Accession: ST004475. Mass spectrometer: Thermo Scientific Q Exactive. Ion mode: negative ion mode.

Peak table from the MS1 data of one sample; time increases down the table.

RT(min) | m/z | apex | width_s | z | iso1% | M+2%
10.47 | 105.955 | 3.5e4 | 14 | - | - | -
10.48 | 83.001 | 4.3e4 | 12 | - | - | -
10.49 | 174.108 | 3.6e4 | 28 | - | - | -
10.51 | 156.999 | 8.2e4 | 3 | - | - | -
10.53 | 140.963 | 1.9e5 | 7 | - | - | -
10.55 | 224.803 | 3.8e4 | 62 | - | - | -
10.56 | 334.026 | 6.9e4 | 11 | - | - | -
10.57 | 667.064 | 1.8e5 | 12 | - | - | -
10.57 | 333.029 | 1.5e5 | 12 | 2 | 25 | -
10.57 | 156.999 | 9.0e4 | 4 | - | - | -
10.57 | 669.060 | 7.9e4 | 12 | 1 | 29 | -
10.57 | 105.955 | 3.9e4 | 8 | - | - | -
10.59 | 179.038 | 2.0e5 | 86 | - | - | -
10.60 | 132.868 | 1.4e5 | 169 | - | - | -
10.60 | 134.865 | 8.1e4 | 48 | - | - | -
10.60 | 134.866 | 7.0e4 | 33 | - | - | -
10.60 | 633.127 | 5.8e4 | 12 | - | - | -
10.61 | 742.068 | 2.3e5 | 9 | 1 | 22 | -
10.61 | 668.068 | 4.6e4 | 10 | - | - | -
10.64 | 306.067 | 4.0e4 | 10 | - | - | -
10.65 | 105.955 | 3.3e4 | 3 | - | - | -
10.66 | 141.071 | 1.9e5 | 28 | - | - | -
10.66 | 156.999 | 7.8e4 | 5 | - | - | -
10.66 | 83.049 | 4.6e4 | 28 | - | - | -
10.66 | 306.040 | 3.3e4 | 12 | - | - | -
10.71 | 481.977 | 4.4e4 | 19 | - | - | -
10.72 | 105.955 | 3.4e4 | 4 | - | - | -
10.76 | 140.963 | 1.8e5 | 4 | - | - | -
10.76 | 156.999 | 9.6e4 | 6 | - | - | -
10.79 | 423.030 | 6.9e4 | 18 | - | - | -
10.79 | 195.906 | 4.6e4 | 43 | - | - | -
10.80 | 78.982 | 3.3e4 | 6 | - | - | -
10.84 | 141.071 | 1.8e5 | 5 | - | - | -
10.86 | 156.999 | 9.4e4 | 10 | - | - | -
10.87 | 231.087 | 5.1e4 | 229 | - | - | -
10.90 | 179.038 | 2.0e5 | 26 | - | - | -
10.92 | 83.001 | 4.3e4 | 13 | - | - | -
10.93 | 140.963 | 1.9e5 | 8 | - | - | -
10.98 | 140.963 | 1.9e5 | 4 | - | - | -
10.98 | 96.939 | 8.7e4 | 4 | - | - | -
